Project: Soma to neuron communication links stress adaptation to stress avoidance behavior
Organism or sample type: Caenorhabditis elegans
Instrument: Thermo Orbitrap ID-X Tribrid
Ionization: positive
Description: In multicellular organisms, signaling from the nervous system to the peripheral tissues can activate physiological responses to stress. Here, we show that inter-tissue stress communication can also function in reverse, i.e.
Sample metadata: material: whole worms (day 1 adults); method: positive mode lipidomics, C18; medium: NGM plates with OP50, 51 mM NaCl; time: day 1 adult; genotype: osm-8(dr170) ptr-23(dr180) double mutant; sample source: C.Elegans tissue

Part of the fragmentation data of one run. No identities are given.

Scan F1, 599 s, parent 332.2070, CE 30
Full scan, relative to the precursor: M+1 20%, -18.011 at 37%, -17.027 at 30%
+++ [>30%]: 83.8963 113.0163 120.1442 169.0866

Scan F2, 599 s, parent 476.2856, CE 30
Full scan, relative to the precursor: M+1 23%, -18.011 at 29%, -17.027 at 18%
+++ [>30%]: 52.3490 57.9620 65.4354 74.7008 85.8088

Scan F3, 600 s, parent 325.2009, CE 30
+++ [>30%]: 54.0151 136.3250 178.4969 264.7323

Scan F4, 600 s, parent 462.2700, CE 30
+++ [>30%]: 64.1067 69.7205 86.6489 88.1120 189.8721 240.6304 255.1947 363.5511

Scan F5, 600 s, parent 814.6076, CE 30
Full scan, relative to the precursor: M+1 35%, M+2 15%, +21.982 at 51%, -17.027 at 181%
++ [5-30%]: 190.7103 208.3897 430.8262 | +++ [>30%]: 184.0733

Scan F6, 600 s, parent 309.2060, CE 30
+++ [>30%]: 51.9591 71.2674 91.5110 101.2760 130.6305 188.3949

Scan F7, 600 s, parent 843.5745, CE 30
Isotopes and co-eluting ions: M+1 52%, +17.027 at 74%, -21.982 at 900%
++ [5-30%]: 96.8828 146.9811 291.8299 515.5512 536.7023 620.7278 | +++ [>30%]: 184.0727

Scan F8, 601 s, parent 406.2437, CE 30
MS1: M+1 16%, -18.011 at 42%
+++ [>30%]: 64.7539 70.8884 94.6605 162.6078 191.3906 307.7440

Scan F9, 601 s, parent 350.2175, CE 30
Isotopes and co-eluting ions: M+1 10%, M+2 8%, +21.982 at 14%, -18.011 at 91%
+++ [>30%]: 51.4220 56.2176 82.6964 148.1365 227.0106

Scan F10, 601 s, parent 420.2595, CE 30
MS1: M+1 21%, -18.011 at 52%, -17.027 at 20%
+++ [>30%]: 220.1350 281.0400 309.2425 363.0693

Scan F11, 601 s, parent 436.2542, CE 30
++ [5-30%]: 51.0761 226.8969 247.9032 273.7379 375.1758 | +++ [>30%]: 149.0230

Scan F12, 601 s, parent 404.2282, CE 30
+++ [>30%]: 83.9253 88.1119 141.1851 214.0570

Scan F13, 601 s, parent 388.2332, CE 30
++ [5-30%]: 220.0170 | +++ [>30%]: 88.1118 129.0536 196.9444

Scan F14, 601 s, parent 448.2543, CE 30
+++ [>30%]: 88.1119 99.0435 100.1390 233.8668 386.6916

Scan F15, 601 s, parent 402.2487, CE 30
+++ [>30%]: 68.9351 88.1117 141.8281 148.8620 301.3712

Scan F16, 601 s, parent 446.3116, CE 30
+++ [>30%]: 50.2800 74.5771 87.9417 88.1121 137.3973 275.8289

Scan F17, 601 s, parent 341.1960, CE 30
+++ [>30%]: 56.9876 61.0795 71.0499 71.9251 89.8974 97.0636 100.9072 105.0548 110.9179 124.1127 127.8674 131.1579 136.0792 142.9549 145.0692 150.8518 155.8128 183.1078 190.0254 221.1179 229.8451 239.7679 247.7517 264.9497 270.2270 274.7654 283.9500 292.0167

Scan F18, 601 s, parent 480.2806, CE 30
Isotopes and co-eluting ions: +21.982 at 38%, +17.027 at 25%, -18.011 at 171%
+++ [>30%]: 59.0606 61.9241 236.0410 271.8496 274.7038 319.0775 335.2282

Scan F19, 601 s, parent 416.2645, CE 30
+++ [>30%]: 51.9883 57.1989 79.1111 82.7309 88.1121 123.3907 194.4918

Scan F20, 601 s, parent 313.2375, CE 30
+++ [>30%]: 61.3934 76.2641 87.5297 96.6200 131.9472 137.8731 184.7249 239.6783 309.7430

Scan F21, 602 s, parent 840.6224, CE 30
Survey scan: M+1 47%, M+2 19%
+ [<5%]: 782.5797 | +++ [>30%]: 184.0732

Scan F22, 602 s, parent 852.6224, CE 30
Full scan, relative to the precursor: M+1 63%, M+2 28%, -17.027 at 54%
+ [<5%]: 210.5465 794.5652 | ++ [5-30%]: 597.4961 | +++ [>30%]: 184.0733

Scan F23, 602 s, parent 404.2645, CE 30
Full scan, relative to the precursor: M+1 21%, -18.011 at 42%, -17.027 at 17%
+++ [>30%]: 88.1117 117.1137 205.2631 278.1249

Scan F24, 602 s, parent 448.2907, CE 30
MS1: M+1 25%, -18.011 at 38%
+++ [>30%]: 80.9087 88.1120 94.6638 100.7942 141.0541

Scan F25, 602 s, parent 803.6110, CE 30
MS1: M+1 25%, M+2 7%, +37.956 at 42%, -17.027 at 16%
+ [<5%]: 163.1217 204.1304 725.4327 | ++ [5-30%]: 86.0962 185.0770 599.5043 745.4922 | +++ [>30%]: 146.9817 184.0731 621.4855

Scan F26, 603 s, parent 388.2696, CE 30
+++ [>30%]: 88.1121 102.9551 106.0785 232.9820 322.3382 360.7363 384.2239

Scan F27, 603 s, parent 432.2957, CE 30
+++ [>30%]: 53.4893 54.2711 57.1622 88.1122 97.0645 115.2988 294.1682

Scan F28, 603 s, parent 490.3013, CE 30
+++ [>30%]: 63.7359 75.5887 99.3165 385.9087

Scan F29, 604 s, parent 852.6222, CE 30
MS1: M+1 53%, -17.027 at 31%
++ [5-30%]: 131.1410 146.9813 671.5043 | +++ [>30%]: 184.0730

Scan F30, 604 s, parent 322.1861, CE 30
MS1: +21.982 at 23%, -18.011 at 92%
+++ [>30%]: 60.4839 88.9607 94.3837 96.1372 103.3339 109.8566 263.0650

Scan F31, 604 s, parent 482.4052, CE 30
++ [5-30%]: 55.0566 | +++ [>30%]: 89.0598 133.0859 177.1115 270.8983 316.2776

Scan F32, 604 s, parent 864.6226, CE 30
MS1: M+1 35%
++ [5-30%]: 181.2082 308.7569 510.8689 | +++ [>30%]: 184.0734

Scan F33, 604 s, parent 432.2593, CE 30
+++ [>30%]: 82.9143 88.1120 103.0812 179.1007 258.8777

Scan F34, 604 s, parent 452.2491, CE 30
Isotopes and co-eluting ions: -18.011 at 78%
+++ [>30%]: 87.9509 133.0854 238.8770 288.3032

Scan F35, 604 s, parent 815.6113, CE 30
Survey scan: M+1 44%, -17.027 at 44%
++ [5-30%]: 86.0964 294.3372 426.7902 483.5614 611.5074 757.4842 | +++ [>30%]: 146.9821 184.0733 633.4823

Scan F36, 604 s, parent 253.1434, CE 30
+++ [>30%]: 53.2958 56.4314 75.7067 84.4809 116.1084 137.5883 157.3029 166.1458 170.1869

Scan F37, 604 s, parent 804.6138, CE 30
+ [<5%]: 93.0701 95.0855 185.0771 265.2549 339.2892 463.2217 600.5087 746.4920 | ++ [5-30%]: 86.0962 599.5035 622.4849 | +++ [>30%]: 146.9816 184.0733 621.4852 745.4773

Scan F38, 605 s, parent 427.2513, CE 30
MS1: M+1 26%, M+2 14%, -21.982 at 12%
++ [5-30%]: 110.9830 130.8661 177.8920 179.0000 194.9965 197.0122 213.0088 265.0737 | +++ [>30%]: 427.2516

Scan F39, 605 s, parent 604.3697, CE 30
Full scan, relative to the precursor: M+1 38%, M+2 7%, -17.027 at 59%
++ [5-30%]: 102.9843 148.1590 428.2532 533.0923 | +++ [>30%]: 427.2514

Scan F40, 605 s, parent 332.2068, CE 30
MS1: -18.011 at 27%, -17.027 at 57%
+++ [>30%]: 50.8015 55.6363 59.2991 59.5073 62.7751 108.9731 125.2066 228.0664 278.2986

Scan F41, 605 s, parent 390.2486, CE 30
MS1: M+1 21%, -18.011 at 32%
++ [5-30%]: 62.9597 208.0099 250.2565 | +++ [>30%]: 149.0232

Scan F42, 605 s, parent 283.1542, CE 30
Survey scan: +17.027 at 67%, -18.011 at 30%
+++ [>30%]: 50.0960 51.3630 54.8761 63.8362 88.8901 102.0911 109.4660 115.4353 236.4921

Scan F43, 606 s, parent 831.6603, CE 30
+ [<5%]: 648.5054 | +++ [>30%]: 184.0732

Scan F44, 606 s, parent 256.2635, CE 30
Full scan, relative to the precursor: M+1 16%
++ [5-30%]: 66.6243 69.2790 69.5016 85.1920 140.2710 217.9361 | +++ [>30%]: 256.2639

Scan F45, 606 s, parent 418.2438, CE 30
+++ [>30%]: 54.8690 141.0231 162.5234 239.3132 253.3233 255.5976 366.5330 390.5494

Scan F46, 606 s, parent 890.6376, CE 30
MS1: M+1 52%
++ [5-30%]: 204.8282 669.2679 845.2562 | +++ [>30%]: 184.0735

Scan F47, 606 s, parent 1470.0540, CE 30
++ [5-30%]: 403.0003 405.1176 | +++ [>30%]: 184.0731

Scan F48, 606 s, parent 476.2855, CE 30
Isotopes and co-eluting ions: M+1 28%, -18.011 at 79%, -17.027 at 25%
+++ [>30%]: 134.3698 138.1735 192.2398

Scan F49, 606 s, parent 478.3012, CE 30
+++ [>30%]: 67.0970 79.9642 88.1123 96.8769 437.3083

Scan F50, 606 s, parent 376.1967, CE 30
+++ [>30%]: 76.5321 80.5971 88.1118 99.0435 101.0591 117.8038 136.8007

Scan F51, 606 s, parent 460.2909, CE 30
+++ [>30%]: 88.1113 135.9596 159.0655 347.3241
